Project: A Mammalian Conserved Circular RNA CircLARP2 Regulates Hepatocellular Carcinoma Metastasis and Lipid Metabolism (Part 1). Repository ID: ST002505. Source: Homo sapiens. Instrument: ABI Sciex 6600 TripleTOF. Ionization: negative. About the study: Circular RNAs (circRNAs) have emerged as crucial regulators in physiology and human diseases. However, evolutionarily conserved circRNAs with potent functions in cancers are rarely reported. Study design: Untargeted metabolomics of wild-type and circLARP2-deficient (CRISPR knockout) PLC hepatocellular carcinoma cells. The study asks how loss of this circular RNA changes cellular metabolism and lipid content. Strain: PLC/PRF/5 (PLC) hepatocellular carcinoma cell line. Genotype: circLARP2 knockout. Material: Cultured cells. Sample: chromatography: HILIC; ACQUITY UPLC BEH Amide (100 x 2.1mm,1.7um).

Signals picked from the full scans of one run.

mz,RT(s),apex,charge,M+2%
517.1108,335,2.0e3,-,-
330.1267,335,1.3e3,-,-
328.1232,335,4.5e3,-,-
282.2319,335,3.4e3,-,-
411.1269,335,2.6e3,-,-
85.0304,335,2.1e3,-,-
517.1033,335,1.5e3,-,-
334.1199,335,1.1e3,-,-
240.0602,335,1.1e3,-,-
327.0721,335,1.1e3,-,-
589.2146,336,6.7e3,-,-
742.2667,336,3.6e3,-,-
518.1646,336,3.2e3,-,-
629.1984,336,2.9e3,1,-
416.1251,336,2.9e3,-,-
343.1216,336,2.6e3,-,-
457.1999,336,2.0e3,-,-
247.0950,336,1.7e3,-,-
240.3396,336,1.7e3,-,-
188.0196,336,1.2e3,-,-
417.1210,336,1.1e3,-,-
112.0511,337,4.4e3,-,-
365.1142,337,3.8e3,-,-
260.0756,337,3.1e3,-,-
305.0950,337,3.0e3,-,-
880.4022,337,2.0e3,1,-
516.1230,337,1.9e3,-,-
428.7067,337,1.5e3,-,-
194.0550,337,1.1e3,-,-
496.1831,337,1.0e3,-,-
299.0847,337,8.4e3,-,-
215.0379,337,7.0e3,-,-
226.0431,337,6.5e3,-,-
258.0670,337,5.9e3,-,-
173.0175,337,3.8e3,-,-
184.0229,337,3.1e3,-,-
308.0936,337,3.0e3,-,-
157.1218,337,2.5e3,1,-
298.1367,337,2.3e3,-,-
671.2206,337,2.2e3,-,-
177.0393,337,2.2e3,-,-
452.1361,337,2.0e3,-,-
349.1093,337,1.4e3,-,-
456.1065,337,1.3e3,-,-
187.1060,338,6.9e3,1,-
180.0639,338,3.9e3,-,-
333.1169,338,3.8e3,-,-
89.0240,338,3.8e3,-,-
726.3822,338,1.7e3,1,-
427.0806,338,1.6e3,-,-
387.0971,338,1.5e3,-,-
881.4214,338,1.3e3,1,-
432.1098,338,1.2e3,-,-
300.0811,338,1.1e3,-,-
119.0341,338,1.1e3,-,-
143.0208,338,1.1e3,-,-
402.1318,338,1.1e3,-,-
179.0563,339,4.1e3,-,-
234.0441,339,2.2e3,-,-
387.0233,339,2.0e3,-,-
929.4585,339,1.9e3,1,-
72.9921,339,1.6e3,-,-
376.0651,339,1.3e3,-,-
316.0483,339,1.3e3,-,-
279.0604,339,1.1e3,-,-
269.0972,339,8.8e3,-,-
142.0204,339,5.0e3,-,-
367.2071,339,3.0e3,-,-
159.0764,339,2.9e3,-,-
217.0037,339,2.7e3,-,-
343.0478,339,2.4e3,-,-
227.0767,339,2.3e3,-,-
313.0747,339,1.9e3,-,-
175.0707,339,1.8e3,-,-
171.1371,339,1.5e3,-,-
196.0622,339,1.2e3,-,-
154.9486,339,1.1e3,-,-
75.0067,339,1.1e3,-,-
149.0440,340,9.0e3,-,-
420.1977,340,8.0e3,-,-
272.1035,340,4.2e3,-,-
481.1912,340,2.7e3,-,-
564.2575,340,2.2e3,-,-
559.1663,340,1.7e3,-,-
116.0448,340,1.5e3,-,-
487.1469,340,1.5e3,-,-
198.0494,340,1.4e3,-,-
138.0212,340,1.2e3,-,-
267.0744,340,1.2e3,-,-
181.0095,340,1.1e3,-,-
257.0854,341,8.4e3,-,-
339.1365,341,1.7e3,-,-
514.6720,341,1.6e3,-,-
221.0657,341,1.1e3,-,-
358.1315,342,9.1e3,1,-
214.0314,342,6.4e3,-,-
222.0335,342,2.2e3,-,-
423.0983,342,2.0e3,-,-
145.0612,342,2.0e3,-,-
321.1053,342,1.6e3,-,-
171.1384,342,1.5e3,-,-
370.1205,342,1.3e3,-,-
367.1240,342,1.1e3,-,-
201.0230,342,1.1e3,-,-
276.0684,342,7.3e3,-,-
140.0321,342,6.9e3,-,-
341.0926,342,3.9e3,-,-
330.1301,342,3.8e3,-,-
363.0759,342,3.1e3,-,-
189.0878,342,2.3e3,-,-
564.1410,342,2.3e3,-,-
146.0817,342,1.7e3,-,-
96.0423,342,1.0e3,-,-
473.1982,343,7.5e3,1,-
422.1112,343,7.3e3,-,-
623.1774,343,4.6e3,1,8
158.0425,343,3.6e3,-,-
504.1189,343,2.2e3,-,-
501.6655,343,2.1e3,-,-
303.0521,343,1.8e3,-,-
306.0781,343,1.4e3,-,-
846.2230,343,1.2e3,-,-
645.1562,343,1.0e3,-,-
682.2114,344,6.3e3,-,-
482.1365,344,5.8e3,-,-
314.0990,344,5.2e3,-,-
764.2120,344,3.5e3,-,-
258.2864,344,3.1e3,-,-
563.1529,344,2.8e3,-,-
501.6596,344,2.7e3,-,-
389.0568,344,2.4e3,-,-
441.1973,344,1.5e3,-,-
444.0926,344,1.5e3,-,-
905.2576,344,1.4e3,-,-
704.1902,344,1.3e3,-,-
442.1591,344,1.2e3,-,-
246.1009,344,1.2e3,-,-
987.2567,344,1.1e3,-,-
406.1829,344,8.1e3,1,-
245.0919,344,7.4e3,-,-
572.1156,344,7.4e3,1,-
422.1151,344,6.9e3,-,-
482.1314,344,5.3e3,1,-
241.0093,344,4.4e3,-,-
823.2582,344,2.3e3,1,-
428.8100,344,1.6e3,-,-
438.0871,344,1.3e3,-,-
117.6881,345,2.3e3,-,-
438.1414,345,1.9e3,-,-
705.1796,345,1.6e3,-,-
382.0584,345,1.6e3,-,-
903.4707,345,1.4e3,2,-
212.0543,345,1.3e3,-,-
374.0927,346,4.5e3,1,-
332.1226,346,4.1e3,-,-
157.1219,346,2.5e3,-,-
346.1258,346,1.6e3,-,-
315.0982,346,1.4e3,-,-
297.0499,346,1.3e3,-,-
439.1464,346,1.2e3,-,-
486.2087,346,1.2e3,-,-
631.1890,346,1.2e3,-,-
347.0756,346,9.0e3,1,35
314.1343,346,7.6e3,1,-
485.1973,346,3.5e3,-,-
205.0833,346,2.6e3,-,-
319.0995,346,2.3e3,1,-
336.0578,346,2.0e3,-,-
409.1310,346,1.5e3,-,-
215.1031,346,1.1e3,-,-
223.0243,346,1.1e3,-,-
248.9722,346,1.1e3,-,-
268.0916,347,7.6e3,-,-
301.1499,347,3.3e3,-,-
409.1265,347,1.9e3,-,-
314.1308,348,7.5e3,1,-
127.0505,348,6.9e3,1,-
557.1456,348,2.5e3,1,-
549.0843,348,1.8e3,1,-
416.2146,348,1.6e3,-,-
527.1221,348,3.6e3,1,-
330.0186,348,3.3e3,-,-
557.1506,348,2.6e3,1,-
131.0823,348,2.5e3,-,-
327.0458,348,2.5e3,-,-
618.2758,348,2.0e3,-,-
395.0803,348,1.7e3,-,-
912.4773,348,1.6e3,-,-
668.1673,348,1.5e3,-,-
78.9582,349,7.9e3,-,-
391.0740,349,6.2e3,1,15
343.1240,349,1.9e3,-,-
529.0544,349,1.5e3,-,-
341.0252,349,1.1e3,-,-
403.0613,349,1.0e3,-,-
334.0590,350,2.8e3,-,-
244.2805,350,1.8e3,-,-
342.0530,350,1.6e3,-,-
296.0846,350,1.5e3,-,-
542.1793,350,1.2e3,-,-
244.0985,350,2.9e3,-,-
185.0927,350,2.1e3,-,-
918.4729,350,2.1e3,1,-
357.1773,350,1.3e3,-,-
515.2394,350,1.3e3,-,-
298.1121,350,1.2e3,-,-
453.1171,350,1.1e3,-,-
983.5218,351,6.4e3,1,21
356.1049,351,3.3e3,-,-
105.0188,351,2.0e3,-,-
158.0072,351,1.7e3,-,-
497.1405,351,1.5e3,1,-
312.0769,351,1.1e3,-,-
154.0617,352,8.6e3,-,-
372.1863,352,7.7e3,-,-
439.0953,352,3.2e3,1,-
337.1067,352,2.8e3,-,-
701.4210,352,2.5e3,1,-
213.0150,352,2.4e3,-,-
321.0773,352,2.0e3,-,-
339.1409,352,1.9e3,-,-
331.1601,352,1.7e3,-,-
448.2167,352,1.7e3,1,-
378.0877,352,1.1e3,-,-
256.0929,352,1.1e3,-,-
114.0157,352,1.0e3,-,-
726.3824,352,2.1e3,1,-
176.0084,352,2.0e3,-,-
237.0466,352,1.9e3,-,-
73.7991,352,1.8e3,-,-
181.0692,352,1.5e3,-,-
130.0856,352,1.3e3,-,-
655.3474,352,1.2e3,-,-
248.9702,352,1.1e3,-,-
588.3045,352,1.1e3,-,-
178.0070,352,1.0e3,-,-
279.0953,353,6.2e3,-,-
232.0941,353,4.6e3,-,-
156.0266,353,4.5e3,-,-
180.0663,353,4.3e3,-,-
303.1166,353,3.3e3,-,-
216.0969,353,2.2e3,-,-
157.1247,353,2.2e3,-,-
239.0739,353,1.5e3,-,-
345.1026,353,1.4e3,-,-
137.0344,353,1.4e3,-,-
114.0187,353,1.1e3,-,-
245.0948,354,8.3e3,1,-
162.0762,354,7.4e3,1,-
144.0669,354,2.7e3,-,-
241.1183,354,2.1e3,-,-
166.0491,354,1.1e3,-,-
382.0757,354,7.9e3,1,-
295.0956,354,2.1e3,-,-
376.0680,354,1.8e3,-,-
1178.5858,354,1.6e3,1,28
255.1103,354,1.5e3,-,-
460.1682,355,7.6e3,1,-
341.1051,355,6.4e3,-,-
161.0546,355,1.6e3,-,-
334.0643,355,1.6e3,-,-
548.2567,355,1.3e3,-,-
193.0377,355,1.3e3,-,-
447.2078,356,7.8e3,-,-
341.1087,356,6.3e3,1,-
1047.0641,356,4.5e3,-,-
76.9698,356,3.4e3,-,-
1046.8114,356,3.2e3,2,-
1047.5686,356,2.4e3,-,-
215.1124,356,2.0e3,-,-
130.0880,356,1.2e3,-,-
138.0198,357,1.3e3,-,-
94.9801,357,1.2e3,-,-
131.0451,357,1.2e3,-,-
336.0910,357,2.8e3,1,-
242.0811,357,1.2e3,-,-
220.0809,357,1.2e3,-,-
787.4012,358,4.0e3,1,-
246.1065,358,1.2e3,-,-
402.1966,358,1.0e3,-,-
418.1109,359,4.8e3,1,31
102.0550,359,4.7e3,-,-
445.1299,359,4.4e3,1,-
221.0626,359,1.4e3,-,-
309.0730,359,1.4e3,-,-
382.1326,359,1.2e3,-,-
129.0188,359,1.1e3,-,-
456.1364,359,1.0e3,-,-
131.0335,360,3.7e3,-,-
171.0769,360,2.3e3,-,-
327.1683,360,2.7e3,-,-
291.0910,360,1.5e3,-,-
200.0547,362,6.2e3,-,-
333.0595,362,3.2e3,-,-
473.2362,362,1.4e3,1,-
305.0786,363,4.2e3,1,-
193.0337,363,2.3e3,-,-
197.0548,363,1.7e3,-,-
194.0486,363,1.4e3,-,-
601.2979,363,1.1e3,1,-
227.0669,363,1.1e3,-,-
548.2564,363,5.4e3,1,-
286.1023,363,2.7e3,1,-
331.0420,363,1.9e3,-,-
249.0148,363,1.3e3,-,-
145.0609,364,7.5e3,1,-
544.2728,364,3.0e3,1,-
121.0285,364,2.1e3,-,-
332.0896,364,1.8e3,-,-
127.0514,364,1.7e3,-,-
99.0063,364,1.6e3,-,-
167.0436,364,1.4e3,-,-
230.0381,364,1.3e3,-,-
680.3075,364,1.1e3,1,18
265.0830,365,5.4e3,1,-
615.3112,366,2.2e3,1,-
175.0729,366,4.7e3,-,-
418.1818,367,4.7e3,1,-
189.0118,367,1.8e3,-,-
203.1028,367,1.8e3,-,-
275.0553,367,1.6e3,-,-
142.0196,367,1.3e3,-,-
460.1664,368,2.3e3,-,-
983.5181,368,1.2e3,1,-
343.1242,368,1.1e3,-,-
171.1399,368,1.1e3,-,-
446.1503,369,5.1e3,1,-
333.0579,369,2.7e3,1,-
228.0624,369,2.1e3,-,-
404.1040,369,2.1e3,1,12
341.1075,369,1.4e3,-,-
186.0356,369,1.0e3,-,-
506.1379,369,5.5e3,-,-
487.1789,369,5.4e3,1,-
548.1821,369,4.5e3,1,-
377.0862,369,3.1e3,-,-
443.1415,369,2.9e3,1,-
377.1281,369,2.7e3,1,-
299.0664,369,2.3e3,-,-
562.1976,369,2.2e3,-,-
283.1413,369,1.4e3,-,-
479.1172,370,5.8e3,1,-
447.2079,370,2.7e3,-,-
267.0702,370,1.7e3,-,-
281.0881,370,1.5e3,-,-
473.1640,370,1.2e3,-,-
188.1022,370,1.2e3,-,-
372.1148,370,1.1e3,-,-
414.1609,370,1.1e3,-,-
269.0855,371,1.7e3,-,-
291.0634,372,5.5e3,-,-
305.0745,372,3.2e3,-,-
201.0875,372,2.4e3,-,-
292.0681,372,1.9e3,-,-
315.1271,372,1.5e3,-,-
322.0767,372,1.5e3,-,-
131.0457,373,7.4e3,-,-
339.0832,373,7.0e3,1,-
398.1175,373,4.8e3,1,-
331.1248,373,3.7e3,-,-
526.1211,373,3.6e3,-,-
421.1401,373,3.5e3,1,-
187.1099,373,3.0e3,-,-
442.1205,373,3.0e3,-,-
185.0217,373,2.4e3,-,-
450.0892,373,2.3e3,-,-
62.9644,373,2.1e3,-,-
330.0980,373,1.8e3,-,-
230.0212,373,1.3e3,-,-
148.0621,373,1.3e3,-,-
248.9729,373,1.2e3,-,-
405.1665,373,1.1e3,-,-
172.0071,373,1.1e3,-,-
377.1594,373,1.1e3,-,-
571.1297,374,6.6e3,1,8
499.1799,374,5.7e3,-,-
504.1409,374,5.3e3,1,-
830.3235,374,3.6e3,1,-
314.1303,374,3.2e3,-,-
168.0438,374,3.1e3,-,-
707.1958,374,2.9e3,1,-
125.0740,374,2.5e3,-,-
285.0802,374,2.5e3,-,-
319.0950,374,2.3e3,-,-
444.2106,374,1.8e3,-,-
384.1534,374,1.7e3,-,-
528.1232,374,1.6e3,-,-
241.3283,374,1.6e3,-,-
770.2987,374,1.4e3,1,-
329.1442,374,1.3e3,-,-
424.0962,374,1.3e3,-,-
354.0696,374,1.2e3,-,-
1027.4082,374,1.0e3,-,-
143.1068,374,1.0e3,-,-
99.0449,374,8.6e3,1,-
145.0124,374,6.7e3,-,-
573.2232,374,6.4e3,-,-
318.0934,374,4.6e3,-,-
319.0895,374,2.4e3,-,-
405.1590,374,2.1e3,-,-
